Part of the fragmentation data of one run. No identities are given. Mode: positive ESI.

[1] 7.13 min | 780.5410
| m/z | rel. int. |
|---|---|
| 86.096 | 7 |
| 146.979 | 17 |
| 175.039 | 7 |
| 184.073 | 69 |
| 196.860 | 11 |
| 216.921 | 9 |
| 317.048 | 7 |
| 436.830 | 8 |
| 446.968 | 7 |
| 546.723 | 8 |
| 574.990 | 7 |
| 575.504 | 25 |
| 576.506 | 12 |
| 597.490 | 26 |
| 598.523 | 12 |
| 721.480 | 21 |
| 722.474 | 19 |
| 780.548 | 100 |

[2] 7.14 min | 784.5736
| m/z | rel. int. |
|---|---|
| 140.065 | 5 |
| 184.073 | 100 |
| 187.042 | 5 |
| 216.923 | 5 |
| 331.094 | 5 |
| 465.252 | 6 |
| 531.432 | 6 |
| 597.480 | 5 |
| 597.515 | 8 |
| 598.491 | 8 |
| 721.477 | 8 |
| 722.486 | 13 |
| 723.487 | 10 |
| 780.547 | 19 |
| 781.496 | 6 |
| 781.555 | 33 |
| 782.555 | 10 |
| 784.577 | 22 |

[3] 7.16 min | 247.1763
| m/z | rel. int. |
|---|---|
| 80.949 | 13 |
| 124.086 | 100 |
| 125.092 | 8 |
| 187.979 | 4 |
| 198.923 | 4 |
| 206.122 | 4 |
| 219.906 | 3 |
| 230.144 | 4 |

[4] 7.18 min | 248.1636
| m/z | rel. int. |
|---|---|
| 80.946 | 21 |
| 82.945 | 8 |
| 107.965 | 6 |
| 124.086 | 100 |
| 125.086 | 6 |
| 148.086 | 9 |
| 158.012 | 4 |
| 165.111 | 8 |
| 189.111 | 6 |
| 206.139 | 6 |
| 208.824 | 4 |
| 223.974 | 4 |

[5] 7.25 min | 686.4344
| m/z | rel. int. |
|---|---|
| 80.949 | 13 |
| 190.902 | 15 |
| 258.816 | 13 |
| 259.902 | 13 |
| 273.953 | 13 |
| 285.832 | 16 |
| 317.208 | 23 |
| 329.154 | 12 |
| 342.773 | 12 |
| 361.816 | 14 |
| 381.291 | 12 |
| 506.984 | 12 |
| 603.151 | 17 |
| 615.474 | 12 |
| 621.948 | 14 |
| 669.564 | 16 |
| 683.331 | 17 |
| 686.441 | 100 |

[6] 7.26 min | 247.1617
| m/z | rel. int. |
|---|---|
| 80.946 | 4 |
| 90.977 | 6 |
| 124.087 | 100 |
| 125.088 | 19 |
| 148.085 | 11 |
| 165.113 | 4 |
| 187.988 | 5 |
| 189.112 | 4 |
| 190.109 | 4 |
| 199.996 | 4 |
| 206.148 | 5 |
| 222.867 | 4 |
| 232.866 | 3 |

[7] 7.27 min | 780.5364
| m/z | rel. int. |
|---|---|
| 82.942 | 19 |
| 146.982 | 24 |
| 184.071 | 59 |
| 216.929 | 18 |
| 290.964 | 19 |
| 320.167 | 20 |
| 322.897 | 17 |
| 378.883 | 16 |
| 400.915 | 16 |
| 415.010 | 15 |
| 418.848 | 15 |
| 442.975 | 20 |
| 597.490 | 76 |
| 598.483 | 30 |
| 698.903 | 15 |
| 721.486 | 100 |
| 722.496 | 17 |
| 756.523 | 20 |

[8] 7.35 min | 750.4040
| m/z | rel. int. |
|---|---|
| 286.692 | 3 |
| 318.038 | 3 |
| 331.148 | 4 |
| 352.904 | 3 |
| 471.148 | 7 |
| 590.907 | 3 |
| 631.424 | 3 |
| 653.327 | 3 |
| 693.349 | 16 |
| 694.331 | 3 |
| 695.364 | 3 |
| 696.359 | 10 |
| 709.380 | 100 |
| 710.386 | 33 |
| 711.384 | 45 |
| 712.381 | 13 |
| 746.593 | 5 |
| 747.615 | 4 |

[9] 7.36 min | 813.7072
| m/z | rel. int. |
|---|---|
| 86.095 | 6 |
| 124.998 | 8 |
| 146.981 | 11 |
| 162.130 | 5 |
| 184.038 | 8 |
| 184.073 | 100 |
| 331.895 | 6 |
| 385.015 | 5 |
| 415.004 | 4 |
| 480.858 | 8 |
| 488.878 | 4 |
| 565.892 | 6 |
| 626.607 | 6 |
| 627.524 | 5 |
| 635.521 | 5 |
| 810.589 | 11 |
| 811.593 | 6 |
| 811.670 | 8 |

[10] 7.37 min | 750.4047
| m/z | rel. int. |
|---|---|
| 184.071 | 6 |
| 216.931 | 5 |
| 218.924 | 4 |
| 299.021 | 5 |
| 315.056 | 6 |
| 333.062 | 4 |
| 471.158 | 8 |
| 653.318 | 5 |
| 693.349 | 10 |
| 694.340 | 10 |
| 695.350 | 5 |
| 696.369 | 4 |
| 709.383 | 100 |
| 710.384 | 44 |
| 711.294 | 6 |
| 711.382 | 39 |
| 712.387 | 11 |
| 713.395 | 7 |

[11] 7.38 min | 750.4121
| m/z | rel. int. |
|---|---|
| 184.075 | 5 |
| 237.102 | 4 |
| 265.056 | 3 |
| 271.076 | 3 |
| 315.054 | 5 |
| 331.144 | 8 |
| 471.147 | 3 |
| 506.206 | 5 |
| 654.305 | 4 |
| 677.315 | 4 |
| 693.256 | 3 |
| 693.341 | 13 |
| 694.355 | 11 |
| 709.380 | 100 |
| 710.380 | 38 |
| 711.375 | 36 |
| 712.380 | 14 |
| 713.396 | 7 |

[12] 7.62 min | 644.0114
| m/z | rel. int. |
|---|---|
| 149.937 | 17 |
| 150.989 | 13 |
| 188.921 | 9 |
| 203.911 | 9 |
| 227.832 | 11 |
| 231.801 | 12 |
| 292.831 | 10 |
| 312.932 | 9 |
| 397.213 | 17 |
| 444.751 | 12 |
| 500.770 | 7 |
| 527.231 | 8 |
| 553.156 | 11 |
| 568.217 | 9 |
| 577.264 | 10 |
| 579.607 | 8 |
| 598.750 | 8 |
| 644.014 | 100 |

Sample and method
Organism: Homo sapiens
Acquired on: maXis
Preparation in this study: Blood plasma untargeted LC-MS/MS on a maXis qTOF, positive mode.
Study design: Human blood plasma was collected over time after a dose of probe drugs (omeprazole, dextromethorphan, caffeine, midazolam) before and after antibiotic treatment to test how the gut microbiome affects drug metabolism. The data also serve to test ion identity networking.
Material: blood plasma
Method: LC-MS/MS positive mode maXis
Treatment: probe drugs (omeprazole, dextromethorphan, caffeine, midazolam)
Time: 480 min after dosing
Clinical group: after antibiotics
Title: INN - Drug Metabolism Blood
